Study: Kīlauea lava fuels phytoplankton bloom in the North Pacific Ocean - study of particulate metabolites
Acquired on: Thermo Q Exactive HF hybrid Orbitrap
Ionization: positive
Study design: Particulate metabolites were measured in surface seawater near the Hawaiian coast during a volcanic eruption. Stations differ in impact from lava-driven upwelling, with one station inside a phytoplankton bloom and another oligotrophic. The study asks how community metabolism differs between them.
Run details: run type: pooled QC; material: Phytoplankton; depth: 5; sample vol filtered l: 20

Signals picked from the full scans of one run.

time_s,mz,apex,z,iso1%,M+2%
712,169.0086,4.6e4,-,-,-
712,90.0088,3.6e4,-,-,-
712,95.0496,7.4e4,-,-,-
712,131.0350,5.3e4,-,-,-
712,102.0426,4.8e4,-,-,-
713,102.0258,5.2e4,-,-,-
713,156.9906,2.2e5,-,-,-
713,122.5362,3.7e4,-,-,-
713,358.3680,4.2e4,-,-,-
714,169.0087,5.9e4,-,-,-
714,222.5725,5.2e4,-,-,-
714,95.0496,7.1e4,-,-,-
714,99.0140,3.8e4,-,-,-
715,171.1380,2.7e5,1,10,-
715,420.3320,8.8e5,1,23,3
715,425.2874,8.6e5,1,24,3
715,94.5460,1.6e5,-,-,-
715,403.3055,1.4e5,1,30,-
716,340.3211,7.0e4,-,-,-
716,156.9906,2.2e5,-,-,-
716,169.0086,4.7e4,-,-,-
716,214.9831,4.0e4,-,-,-
717,282.2792,1.4e5,1,19,-
717,131.0350,5.3e4,-,-,-
717,103.9559,2.1e5,-,-,-
717,188.5633,8.9e4,-,-,-
718,124.0413,6.9e4,-,-,-
718,198.0172,4.6e4,-,-,-
718,95.0496,7.8e4,-,-,-
718,102.0255,3.8e4,-,-,-
718,144.9961,3.8e4,-,-,-
719,111.0205,7.4e5,-,-,-
719,169.0087,5.4e4,-,-,-
719,122.5583,3.4e4,-,-,-
719,102.0424,5.2e4,-,-,-
719,111.0206,6.6e5,-,-,-
719,102.0257,4.6e4,-,-,-
720,103.9559,2.1e5,-,-,-
720,131.0350,4.8e4,-,-,-
720,188.5634,1.1e5,-,-,-
720,582.4943,6.4e4,1,38,-
720,90.0089,3.5e4,-,-,-
720,113.5176,3.4e4,-,-,-
720,156.9906,2.0e5,-,-,-
720,309.9079,1.2e5,-,-,-
721,156.9906,2.0e5,-,-,-
722,217.9788,3.5e4,-,-,-
722,143.0605,2.4e5,-,-,-
722,102.0425,5.6e4,-,-,-
722,111.5379,3.4e4,-,-,-
723,95.0496,7.1e4,-,-,-
723,99.0140,4.4e4,-,-,-
723,200.9912,3.5e4,-,-,-
724,131.0350,4.9e4,-,-,-
724,188.5634,1.0e5,-,-,-
725,156.9906,2.0e5,-,-,-
726,199.9880,5.3e5,-,-,-
726,99.0140,3.8e4,-,-,-
726,111.0205,7.1e5,-,-,-
726,94.5460,1.8e5,-,-,-
727,103.9559,2.2e5,-,-,-
727,124.0413,7.3e4,-,-,-
727,156.9906,2.1e5,-,-,-
728,260.6748,2.2e5,2,33,-
728,359.3156,1.7e5,1,24,-
728,240.1615,1.5e5,2,27,-
728,443.2682,7.2e4,1,38,-
728,248.1477,5.2e4,-,-,-
728,376.3424,3.5e4,-,-,-
728,111.0206,8.2e5,-,-,-
728,341.3051,9.8e4,-,-,-
728,169.0087,4.9e4,-,-,-
728,123.0405,5.4e5,1,4,-
728,113.9639,2.9e5,-,-,-
728,198.0171,5.2e4,-,-,-
728,722.5202,4.0e4,1,48,-
729,115.5574,3.4e4,-,-,-
729,199.9880,5.3e5,-,-,-
729,99.0141,3.7e4,-,-,-
729,111.5377,3.5e4,-,-,-
730,188.5634,1.6e5,-,-,-
730,131.0350,5.9e4,-,-,-
730,90.0088,4.1e4,-,-,-
730,95.0496,9.8e4,-,-,-
730,222.5712,5.9e4,-,-,-
731,216.0964,7.7e4,-,-,-
731,209.0767,7.3e4,-,-,-
731,111.5380,4.1e4,-,-,-
731,156.9906,2.0e5,-,-,-
731,222.5724,5.6e4,-,-,-
731,196.5497,3.4e4,-,-,-
731,112.5196,3.4e4,-,-,-
731,102.0917,8.3e4,-,-,-
731,102.0426,4.7e4,-,-,-
731,225.9596,3.4e4,-,-,-
731,90.0088,3.4e4,-,-,-
732,199.9880,5.0e5,-,-,-
732,95.0496,9.2e4,-,-,-
732,122.5579,3.4e4,-,-,-
732,297.9565,3.5e4,-,-,-
732,111.0205,7.3e5,-,-,-
733,156.9906,2.0e5,-,-,-
733,334.8717,3.9e4,-,-,-
733,124.0413,6.7e4,-,-,-
734,428.3373,5.3e4,-,-,-
734,156.9906,2.0e5,-,-,-
735,95.0495,9.1e4,-,-,-
735,99.0140,4.1e4,-,-,-
735,111.0205,7.3e5,-,-,-
735,94.5461,1.5e5,-,-,-
736,199.9880,5.3e5,1,6,-
736,188.5634,1.4e5,-,-,-
736,131.0351,8.0e4,-,-,-
736,102.0917,8.0e4,-,-,-
736,383.8389,3.6e4,-,-,-
737,271.2744,3.4e5,1,16,-
737,95.0496,8.4e4,-,-,-
737,99.0139,3.8e4,-,-,-
738,122.5583,3.7e4,-,-,-
738,111.5379,4.6e4,-,-,-
740,99.0141,3.5e4,-,-,-
740,222.5719,5.6e4,-,-,-
741,111.0206,7.0e5,-,-,-
741,215.9800,3.4e5,-,-,-
741,103.9559,2.3e5,-,-,-
742,111.0205,7.0e5,-,-,-
742,94.5466,1.4e5,-,-,-
742,336.8688,3.8e4,-,-,-
742,95.0495,7.1e4,-,-,-
743,111.0206,6.5e5,-,-,-
743,188.5634,1.2e5,-,-,-
743,131.0350,5.2e4,-,-,-
743,172.9564,5.7e5,-,-,-
743,90.0088,4.1e4,-,-,-
743,211.9843,1.8e5,-,-,-
743,284.2948,1.4e5,1,24,-
743,102.0917,7.8e4,-,-,-
744,95.0495,6.4e4,-,-,-
744,223.9884,5.6e5,-,-,-
744,199.9880,5.3e5,1,6,-
744,156.9907,4.2e5,-,-,-
744,130.5218,1.8e5,-,-,-
744,111.5222,1.6e5,-,-,-
744,141.9836,1.3e5,-,-,-
744,111.5194,8.8e4,-,-,-
744,113.0170,8.7e4,-,-,-
744,113.5176,7.9e4,-,-,-
744,226.0121,7.9e4,-,-,-
744,112.5199,5.1e4,-,-,-
744,326.9372,3.8e4,-,-,-
744,94.5460,1.6e5,-,-,-
744,90.0087,3.5e4,-,-,-
746,90.0088,3.6e4,-,-,-
746,169.0088,5.5e4,-,-,-
746,95.0496,8.1e4,-,-,-
747,123.0406,4.8e5,-,-,-
747,131.0350,5.5e4,-,-,-
747,102.0423,4.9e4,-,-,-
747,304.6904,3.4e4,-,-,-
748,111.0206,7.0e5,-,-,-
748,91.0296,1.3e5,-,-,-
748,102.0259,5.5e4,-,-,-
748,102.0429,5.1e4,-,-,-
748,144.9970,4.0e4,-,-,-
749,102.0917,7.2e4,-,-,-
749,124.0414,5.7e4,-,-,-
749,199.9881,4.7e5,1,6,-
749,188.5634,9.7e4,-,-,-
749,131.0350,5.8e4,-,-,-
749,144.9964,3.9e4,-,-,-
750,103.9559,2.2e5,-,-,-
751,291.9333,3.4e4,-,-,-
751,124.0415,5.2e4,-,-,-
752,124.0415,6.8e4,-,-,-
753,103.9559,2.1e5,-,-,-
753,310.3105,3.7e4,-,-,-
754,102.0917,7.8e4,-,-,-
754,214.9862,7.6e4,-,-,-
755,111.5379,3.9e4,-,-,-
756,94.5463,1.6e5,-,-,-
756,131.0350,7.0e4,-,-,-
757,199.9881,4.9e5,1,6,-
757,156.9907,2.7e5,-,-,-
757,535.8387,8.1e4,-,-,-
757,303.8839,7.6e4,-,-,-
757,494.8119,5.8e4,-,-,-
757,228.9332,4.1e4,-,-,-
757,112.5198,3.7e4,-,-,-
757,188.5634,1.4e5,-,-,-
757,222.5732,4.4e4,-,-,-
758,148.1121,7.6e4,-,-,-
758,102.0424,4.6e4,-,-,-
759,102.0917,9.2e4,-,-,-
759,131.0350,4.2e4,-,-,-
759,95.0496,9.1e4,-,-,-
759,222.5714,5.6e4,-,-,-
759,111.0206,7.7e5,-,-,-
760,103.9559,2.2e5,-,-,-
760,111.5380,4.2e4,-,-,-
761,111.0206,7.2e5,-,-,-
761,188.5634,1.4e5,-,-,-
761,196.5497,3.8e4,-,-,-
761,95.0496,7.7e4,-,-,-
762,228.1052,4.1e4,-,-,-
762,360.3109,4.8e4,-,-,-
762,348.1953,4.4e4,-,-,-
762,674.4631,6.2e5,1,44,11
762,111.5411,2.1e5,-,-,-
762,297.2789,8.6e4,-,-,-
762,657.4365,6.9e4,1,50,-
762,323.1853,4.3e4,-,-,-
762,489.2487,4.3e4,-,-,-
762,267.1227,4.1e4,-,-,-
762,679.4181,3.6e4,-,-,-
763,545.3115,1.2e5,1,30,-
763,601.3737,5.5e4,-,-,-
763,527.3007,3.5e4,-,-,-
764,200.0076,8.1e5,-,-,-
764,222.5724,5.4e4,-,-,-
764,244.1908,4.8e4,-,-,-
764,338.3418,2.4e5,1,21,-
764,384.3474,2.1e5,1,25,-
764,228.1959,1.1e5,-,-,-
764,324.8430,8.0e4,-,-,-
764,202.0035,6.8e4,-,-,-
764,328.8370,5.8e4,-,-,-
764,226.1802,3.8e4,-,-,-
765,169.0088,4.9e4,-,-,-
765,99.0142,4.6e4,-,-,-
765,156.9906,1.6e5,-,-,-
765,95.0496,7.6e4,-,-,-
766,311.9048,4.5e4,-,-,-
766,111.0206,6.2e5,-,-,-
766,199.9881,4.5e5,-,-,-
767,94.5461,1.7e5,-,-,-
767,102.0431,4.0e4,-,-,-
767,111.5379,3.9e4,-,-,-
768,95.0496,7.2e4,-,-,-
768,94.5468,1.4e5,-,-,-
768,188.5634,1.1e5,-,-,-
769,103.9559,2.1e5,-,-,-
769,111.0206,6.6e5,-,-,-
770,103.9559,2.1e5,-,-,-
770,188.5634,1.1e5,-,-,-
771,222.5723,5.1e4,-,-,-
771,131.0350,4.9e4,-,-,-
771,199.9880,4.5e5,1,5,-
771,380.0952,3.6e4,-,-,-
771,95.0495,6.5e4,-,-,-
772,168.9607,7.8e4,-,-,-
772,131.0348,4.1e4,-,-,-
772,156.9907,1.7e5,-,-,-
772,474.3135,1.2e5,1,37,-
773,111.0206,6.7e5,-,-,-
773,102.0917,8.6e4,-,-,-
773,124.0413,6.7e4,-,-,-
774,94.5460,1.5e5,-,-,-
775,188.5634,1.1e5,-,-,-
775,199.9880,4.7e5,-,-,-
775,102.0426,4.5e4,-,-,-
776,90.0089,3.4e4,-,-,-
776,156.9906,1.7e5,-,-,-
776,371.3157,5.3e4,-,-,-
777,102.0917,9.3e4,-,-,-
778,95.0496,6.8e4,-,-,-
778,111.5380,4.1e4,-,-,-
778,131.0351,5.4e4,-,-,-
779,201.0110,6.2e4,-,-,-
780,102.0917,7.7e4,-,-,-
780,156.9906,1.9e5,-,-,-
780,111.0206,6.4e5,-,-,-
781,199.0139,1.7e5,-,-,-
781,124.0413,5.5e4,-,-,-
781,103.9559,2.5e5,-,-,-
782,129.5358,4.4e4,-,-,-
784,156.9906,1.7e5,-,-,-
784,131.0350,5.2e4,-,-,-
784,394.8275,3.7e4,-,-,-
784,183.9885,4.7e4,-,-,-
784,102.0257,4.3e4,-,-,-
785,103.9559,2.2e5,-,-,-
785,111.0206,6.2e5,-,-,-
785,102.0423,3.9e4,-,-,-
785,99.0140,3.4e4,-,-,-
786,197.0202,7.3e4,-,-,-
786,338.3418,9.1e5,1,25,2
786,95.0495,4.9e4,-,-,-
787,436.3425,3.9e4,-,-,-
787,150.0267,3.4e4,-,-,-
787,209.9873,2.7e5,-,-,-
787,413.2664,5.6e4,-,-,-
787,111.5379,3.6e4,-,-,-
788,111.5411,2.0e5,-,-,-
789,95.0495,5.7e4,-,-,-
789,124.0413,4.9e4,-,-,-
789,102.0426,3.9e4,-,-,-
789,144.9963,3.6e4,-,-,-
791,156.9906,1.6e5,-,-,-
791,131.0351,6.4e4,-,-,-
791,102.0258,3.8e4,-,-,-
791,95.0496,5.4e4,-,-,-
791,94.5460,1.7e5,-,-,-
791,111.5379,3.6e4,-,-,-
792,169.0088,4.3e4,-,-,-
793,222.5731,5.1e4,-,-,-
794,215.9800,3.5e5,1,6,-
795,205.0172,2.9e5,-,-,-
795,103.9559,2.3e5,-,-,-
795,156.9907,1.7e5,-,-,-
796,91.0296,1.3e5,-,-,-
796,111.0206,6.3e5,-,-,-
796,122.5581,3.6e4,-,-,-
796,102.0424,5.0e4,-,-,-
796,131.0350,4.2e4,-,-,-
796,144.9962,4.2e4,-,-,-
797,214.9426,3.0e5,-,-,-
797,124.0414,5.3e4,-,-,-
798,156.9907,1.6e5,-,-,-
799,183.9882,3.4e4,-,-,-
799,102.0917,8.7e4,-,-,-
799,222.5740,4.7e4,-,-,-
800,105.0451,1.1e5,-,-,-
800,131.0351,5.8e4,-,-,-
801,95.0496,6.1e4,-,-,-
801,169.0088,4.2e4,-,-,-
801,199.9881,3.7e5,-,-,-
802,94.5469,1.3e5,-,-,-
802,188.5634,7.3e4,-,-,-
803,109.5244,5.7e4,-,-,-
803,99.0142,3.5e4,-,-,-
803,183.9886,4.6e4,-,-,-
804,111.0206,6.1e5,-,-,-
804,102.0426,3.6e4,-,-,-
805,111.0206,6.6e5,-,-,-
806,222.5739,4.8e4,-,-,-
807,95.0495,5.0e4,-,-,-
807,124.0413,4.7e4,-,-,-
807,94.5461,1.5e5,-,-,-
807,111.5380,3.5e4,-,-,-
810,419.3158,4.0e4,-,-,-
811,111.0206,5.3e5,-,-,-
811,124.0413,5.3e4,-,-,-
811,102.0426,3.4e4,-,-,-
811,156.9907,1.5e5,-,-,-
811,95.0496,4.5e4,-,-,-
811,111.5380,3.5e4,-,-,-
812,94.5466,1.5e5,-,-,-
813,95.0496,4.2e4,-,-,-
814,111.0206,5.7e5,-,-,-
814,199.9882,3.4e5,1,7,-
814,131.0351,4.7e4,-,-,-
814,95.0494,4.7e4,-,-,-
816,111.0206,5.9e5,-,-,-
816,188.5635,7.4e4,-,-,-
817,199.9881,3.3e5,-,-,-
817,94.5465,1.3e5,-,-,-
817,102.0918,9.5e4,-,-,-
817,214.9833,3.8e4,-,-,-
818,216.9397,2.0e5,-,-,-
818,131.0351,5.3e4,-,-,-
818,124.0413,5.2e4,-,-,-
819,222.5765,3.6e4,-,-,-
819,199.9881,3.4e5,-,-,-
819,156.9907,1.5e5,-,-,-
819,132.0558,3.6e4,-,-,-
820,111.0206,6.0e5,-,-,-
820,197.0202,5.3e4,-,-,-
820,95.0496,4.8e4,-,-,-
821,144.9962,3.5e4,-,-,-
822,102.0424,3.3e4,-,-,-
822,111.0206,5.8e5,-,-,-
823,222.5766,3.8e4,-,-,-
823,94.5461,1.5e5,-,-,-
824,124.0413,4.7e4,-,-,-
824,199.9881,3.0e5,-,-,-
824,131.0350,4.1e4,-,-,-
825,94.5466,1.4e5,-,-,-
825,156.9906,1.3e5,-,-,-
825,95.0496,5.9e4,-,-,-
826,102.0918,9.5e4,-,-,-
827,131.0351,3.9e4,-,-,-
828,124.0414,5.7e4,-,-,-
828,494.3198,9.0e4,1,34,-
828,477.2932,7.3e4,1,35,-
829,103.9559,2.3e5,-,-,-
829,94.5462,1.5e5,-,-,-
829,156.9907,1.4e5,-,-,-
830,218.9367,4.2e4,-,-,-
830,199.9881,3.1e5,-,-,-
831,144.9679,3.5e4,-,-,-
832,199.9881,2.9e5,-,-,-
832,95.0496,4.6e4,-,-,-
833,102.0918,9.8e4,-,-,-
834,199.9881,3.0e5,-,-,-
834,103.9559,2.4e5,-,-,-
834,531.4084,9.5e4,1,30,-
834,131.0351,5.4e4,-,-,-
835,124.0414,4.2e4,-,-,-
835,579.5463,3.6e4,-,-,-
836,111.0206,5.6e5,-,-,-
